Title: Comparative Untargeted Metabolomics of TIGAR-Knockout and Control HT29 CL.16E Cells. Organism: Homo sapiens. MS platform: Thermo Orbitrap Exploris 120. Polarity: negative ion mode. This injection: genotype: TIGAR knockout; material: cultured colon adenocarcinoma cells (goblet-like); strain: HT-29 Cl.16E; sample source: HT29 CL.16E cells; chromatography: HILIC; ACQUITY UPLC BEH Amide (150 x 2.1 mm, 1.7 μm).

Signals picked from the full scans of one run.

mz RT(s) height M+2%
187.0419 218 8.3e6 -
532.0813 218 8.2e6 -
213.0517 218 8.1e6 -
308.0559 218 7.7e6 -
535.0809 218 7.6e6 -
98.0247 218 7.0e6 -
89.0244 218 3.1e8 1
330.0402 218 1.6e8 4
271.0572 218 1.2e8 30
152.9958 218 5.4e7 -
253.0466 218 2.8e7 -
202.0788 218 1.7e7 -
437.2137 218 1.5e7 -
184.9611 218 6.3e6 -
88.0404 218 7.7e7 -
101.0244 218 6.0e6 -
372.1059 219 2.0e7 -
78.9590 219 8.4e6 -
112.0404 219 6.2e6 -
94.9806 219 6.1e6 -
152.9958 219 2.1e8 1
78.9590 219 1.2e7 -
328.9810 219 8.5e6 -
462.0585 219 7.4e6 5
184.9612 220 1.5e7 -
165.0194 221 2.9e7 -
121.0296 221 1.8e7 -
184.9613 221 1.4e7 -
94.9806 221 1.1e7 -
89.0244 221 1.7e7 -
276.0661 222 8.3e6 -
182.0096 222 6.6e6 -
72.0091 222 1.3e7 -
162.0561 222 5.9e7 -
275.0345 222 2.7e7 3
319.0243 222 2.0e7 4
225.0882 222 1.9e7 -
217.0831 222 1.2e7 -
419.0544 222 8.0e6 68
87.0088 222 6.4e6 -
198.0328 222 9.2e8 35
199.0361 222 9.4e7 38
181.0062 222 9.1e7 -
211.0014 222 8.1e7 1
183.0033 222 3.0e7 -
72.0091 222 1.6e7 -
654.0292 222 7.4e6 48
146.0459 223 4.3e7 -
157.0255 223 7.3e6 -
116.0354 223 1.2e7 -
273.0664 223 1.3e7 -
202.0788 223 1.1e7 -
210.0328 223 9.5e6 34
229.0830 224 6.5e6 -
94.9806 224 1.2e7 -
128.0354 225 2.8e8 -
183.0033 225 1.5e7 -
128.0354 225 3.7e8 1
279.0599 225 9.1e6 -
75.0088 225 7.2e6 -
135.0299 226 6.8e7 1
261.0286 226 6.9e6 4
301.0566 226 7.0e6 -
184.9612 226 1.5e7 -
201.0334 226 7.4e6 -
515.1024 227 2.6e7 8
224.0677 227 2.5e7 1
289.0613 227 1.1e7 5
218.1034 228 1.4e7 -
290.0454 228 8.5e6 4
516.0865 228 7.1e6 8
306.0403 228 3.7e7 5
225.0517 228 2.5e7 1
135.0299 228 9.6e6 -
184.9612 229 1.6e7 -
259.0130 230 7.3e6 5
94.9806 232 1.4e7 -
518.1020 233 1.5e7 7
307.0243 234 9.7e6 5
76.9700 234 6.3e6 -
94.9806 236 1.5e7 -
162.9579 240 6.7e6 -
164.0717 240 1.3e7 -
298.0700 242 1.1e7 34
182.9641 242 5.2e7 -
124.0074 242 2.5e7 -
305.0449 242 1.7e8 4
253.0466 242 1.7e7 1
287.0344 242 6.9e6 4
124.0074 244 1.9e8 5
256.0939 244 9.9e6 -
499.0512 244 1.7e7 17
749.0806 244 7.9e6 26
374.0362 244 7.0e6 14
271.0041 244 6.4e6 -
249.0220 245 1.4e7 10
124.0074 245 2.0e8 -
387.1074 245 1.9e7 -
624.0660 245 7.1e6 22
76.9700 248 6.3e6 -
124.0073 249 2.2e7 -
269.0546 250 1.6e7 34
233.0779 250 1.3e7 -
143.0462 251 7.8e6 -
358.0920 251 1.5e7 2
94.9806 252 1.5e7 -
76.9700 252 6.5e6 -
304.0610 252 4.8e7 4
124.0074 252 4.0e7 5
320.0559 252 3.4e7 1
245.0432 252 3.4e7 1
94.9806 253 1.5e7 -
94.9806 254 1.5e7 -
101.0244 255 2.1e7 1
101.0244 255 3.4e7 1
145.0143 255 3.0e7 1
94.9806 256 1.6e7 -
101.0244 256 3.5e7 -
101.0244 259 2.4e7 -
145.0143 259 2.3e7 1
101.0244 261 2.4e7 -
76.9700 262 6.1e6 -
94.9806 263 1.5e7 -
76.9700 263 6.3e6 -
286.0603 264 6.5e6 5
215.0328 266 1.1e7 37
179.0561 267 6.1e6 -
130.0874 268 7.2e6 -
94.9806 269 1.5e7 -
302.0453 269 1.2e7 4
94.9806 269 1.6e7 -
117.0194 271 6.7e6 -
117.0194 272 9.1e6 64
76.9700 273 6.6e6 -
195.0510 273 6.1e6 -
336.0508 274 1.0e7 4
188.0564 275 8.9e6 -
94.9806 277 1.6e7 -
308.0988 277 1.3e7 2
147.0299 279 6.3e6 -
565.0916 279 8.2e6 8
174.0408 281 5.8e7 1
76.9700 283 6.7e6 -
94.9806 283 1.7e7 -
181.0718 284 6.5e6 -
76.9700 287 7.5e6 -
119.0170 287 6.3e6 -
94.9806 287 1.7e7 -
302.0453 288 1.6e7 4
784.1499 288 6.2e6 8
76.9700 289 7.0e6 -
534.0970 289 1.0e7 9
133.0142 289 7.6e7 -
115.0037 290 3.5e7 1
133.0143 291 1.3e8 1
94.9806 291 1.7e7 -
115.0037 291 3.4e7 -
321.0636 291 7.1e6 3
71.0138 292 8.3e6 -
254.9912 292 6.7e6 1
89.0244 292 6.6e6 -
76.9700 292 7.0e6 -
215.0328 292 7.8e6 33
267.0722 294 1.1e7 2
76.9700 295 7.1e6 -
94.9806 297 1.7e7 -
378.0971 297 1.2e7 4
133.0143 297 2.6e7 -
119.0170 299 6.3e6 -
114.0561 300 9.1e6 -
129.0193 301 1.3e7 -
85.0295 301 8.2e6 -
114.0561 302 3.1e7 1
111.0088 302 6.0e6 -
129.0194 302 2.3e7 1
173.0091 302 1.7e7 2
85.0295 302 1.6e7 -
76.9700 302 7.1e6 -
94.9806 303 1.8e7 -
94.9806 303 1.7e7 -
102.0561 304 8.2e6 -
128.0353 304 1.6e7 -
132.0303 304 1.4e7 1
175.0360 304 7.6e6 2
184.9612 304 1.5e7 -
146.0459 305 1.4e8 -
315.0811 305 8.8e6 2
146.0459 306 1.5e8 1
306.0766 306 1.1e8 4
128.0353 306 2.9e7 1
102.0560 306 1.9e7 1
147.0492 306 8.2e6 -
133.0143 307 7.8e6 -
563.1236 307 5.5e7 8
102.0561 307 1.2e7 -
304.0610 307 2.3e7 4
94.9806 307 1.8e7 -
76.9700 308 7.5e6 -
305.0450 308 9.2e6 -
184.9612 308 1.5e7 -
337.0348 308 3.3e7 4
162.9579 308 7.6e6 -
182.9641 309 4.8e7 32
94.9806 310 2.0e7 -
628.0561 310 1.1e7 -
76.9700 310 8.3e6 -
162.9579 310 7.3e6 -
606.0742 310 6.2e8 5
684.0515 310 8.1e6 6
494.0468 310 6.6e6 -
302.5336 311 3.8e7 -
325.0348 311 2.2e7 5
184.9612 311 1.6e7 -
111.0200 311 6.5e6 -
162.9579 311 8.7e6 -
76.9700 312 7.9e6 -
119.0170 312 6.9e6 -
94.9806 313 2.0e7 -
132.0302 313 1.9e7 -
304.0610 314 2.1e7 5
563.1236 314 1.5e7 2
132.0303 314 2.6e7 1
76.9700 315 7.5e6 -
303.0835 315 7.5e6 -
96.9696 316 1.4e7 -
474.0587 316 1.2e7 5
168.9908 316 1.1e7 1
566.1233 317 2.3e7 7
88.0404 317 1.8e7 -
321.0875 317 3.3e7 4
171.0064 317 6.9e6 -
96.9601 317 7.3e7 -
402.0278 317 1.6e7 9
419.0544 317 7.0e6 9
252.9148 318 1.0e7 -
388.0550 318 6.5e6 6
88.0404 318 2.7e7 -
613.1400 318 2.4e7 4
96.9601 318 1.2e8 -
387.0346 318 7.4e6 5
96.9601 319 1.6e8 5
174.9374 319 2.5e7 -
94.9806 319 1.7e7 -
194.9275 320 4.2e7 -
96.9601 320 1.6e8 4
411.0112 321 5.1e7 4
88.0404 321 2.5e7 -
377.1131 321 1.4e7 5
565.0477 321 1.2e8 5
184.9612 321 1.6e7 -
313.0443 322 1.3e8 2
627.0957 322 2.0e7 5
76.9700 322 7.1e6 -
94.9806 322 1.8e7 -
609.0815 322 7.7e6 9
168.9908 322 6.3e6 -
131.0462 322 1.1e7 -
130.0510 322 1.1e7 5
391.0210 322 8.8e6 3
78.9590 323 1.4e7 -
94.9806 323 1.8e7 -
88.0404 324 4.4e7 -
78.9590 324 3.7e7 -
210.0285 324 2.2e7 -
88.0404 324 6.9e7 -
130.0622 324 1.1e7 -
88.0404 325 7.2e7 -
78.9590 325 4.4e7 -
94.9806 325 1.2e7 -
78.9590 325 5.4e7 -
78.9590 325 6.8e7 -
96.9696 326 2.4e7 -
763.1695 326 6.2e6 5
78.9590 326 7.2e7 -
184.9612 327 1.4e7 -
581.0866 327 1.0e7 7
78.9590 327 8.5e7 -
421.0639 327 6.1e7 2
210.0285 327 4.9e7 -
632.1000 327 3.1e7 4
96.9696 327 2.9e7 -
289.9949 327 1.8e7 2
843.1357 327 1.4e7 7
192.0180 327 9.6e6 -
112.0516 328 7.0e6 -
354.0606 328 8.2e7 4
184.9612 328 1.4e7 -
425.0839 328 6.1e6 2
78.9590 329 2.2e7 -
214.0486 329 2.1e8 1
94.9806 329 1.8e7 -
74.0247 329 9.5e6 -
184.9612 330 1.5e7 -
94.9806 330 1.8e7 -
133.0143 330 6.7e6 -
96.9696 331 1.4e7 -
119.0170 331 6.7e6 -
609.0816 331 9.3e6 6
78.9591 331 2.0e7 -
290.9677 331 1.4e7 3
96.9696 332 7.8e7 -
333.0593 332 6.0e7 2
88.0404 332 7.2e6 -
78.9590 332 4.6e7 -
96.9696 333 9.7e7 -
196.8949 333 8.0e6 -
610.1129 334 5.0e7 7
304.5530 334 2.0e7 -
176.9265 334 1.1e7 -
78.9590 334 7.2e7 -
78.9590 335 8.6e7 -
154.9751 335 2.9e7 1
176.9359 335 5.4e7 -
96.9696 335 1.5e8 -
102.0560 335 1.7e7 -
162.9579 335 6.9e6 -
338.0665 336 1.4e7 5
96.9696 337 1.8e8 -
78.9590 337 9.5e7 -
760.0786 337 4.8e7 6
662.1019 337 2.6e7 5
540.0537 337 2.2e7 3
858.0554 337 1.5e7 7
292.9235 337 7.3e6 -
194.9465 337 5.0e7 2
96.9696 337 1.8e8 -
176.9359 337 7.4e7 2
158.9254 337 1.0e7 -
184.9612 338 1.4e7 -
414.8455 338 6.7e6 3
162.9579 338 6.3e6 -
78.9590 338 9.3e7 -
96.9696 338 1.6e8 -
426.0217 339 1.8e7 5
337.0825 340 3.5e7 4
550.0262 340 7.7e6 5
184.9612 340 1.6e7 -
452.0490 340 1.3e7 3
354.0718 340 6.0e7 2
94.9806 340 1.2e7 -
242.0799 340 8.1e6 -
611.1752 340 6.3e6 5
171.0064 341 7.2e7 1
256.0956 341 2.0e7 1
318.0960 341 1.6e7 2
197.0220 341 8.9e6 -
428.1089 341 7.2e6 -
96.9696 341 5.8e7 -
94.9806 341 1.4e7 -
402.9944 341 9.1e6 3
579.0269 341 2.1e8 5
582.1181 341 8.4e6 8
168.0431 342 1.1e7 -
78.9590 342 3.9e7 -
302.0518 343 6.3e6 -
196.8949 344 8.4e6 -
259.0225 344 6.8e6 2
96.9601 344 6.3e6 -
94.9806 345 1.5e7 -
78.9590 345 2.6e7 -
96.9696 346 2.9e7 -
402.9945 346 2.8e7 3
111.0088 348 1.1e7 -
94.9807 348 1.4e7 -
275.0174 349 1.9e7 3
96.9696 349 5.1e7 -
78.9590 349 2.7e7 -
96.9601 349 8.2e6 -
94.9806 349 1.8e7 -
236.9027 349 8.6e6 -
273.0018 349 6.7e6 3
194.9465 350 7.8e6 -
174.9469 350 6.9e6 -
254.9133 350 6.3e6 -
179.0561 350 6.3e7 1
96.9696 350 5.4e7 -
259.0225 350 4.1e7 2
161.0456 350 8.3e6 -
356.9988 350 6.4e6 -
111.0088 350 2.4e7 -
96.9601 350 8.6e6 -
76.9700 350 6.7e6 -
78.9590 351 2.4e7 -
174.9470 351 6.2e6 -
191.0197 351 7.7e7 -
111.0088 351 2.4e7 1
184.9612 351 1.3e7 -
111.0088 352 2.2e7 -
94.9806 353 1.8e7 -
76.9700 353 7.4e6 -
119.0170 353 7.1e6 -
184.9612 353 1.4e7 -
162.9579 353 7.4e6 -
96.9696 354 1.9e7 -
111.0088 354 1.6e7 -
96.9696 355 1.6e7 -
184.9612 355 1.4e7 -
162.9579 355 7.1e6 -
111.0088 355 1.9e7 -
94.9806 355 1.8e7 -
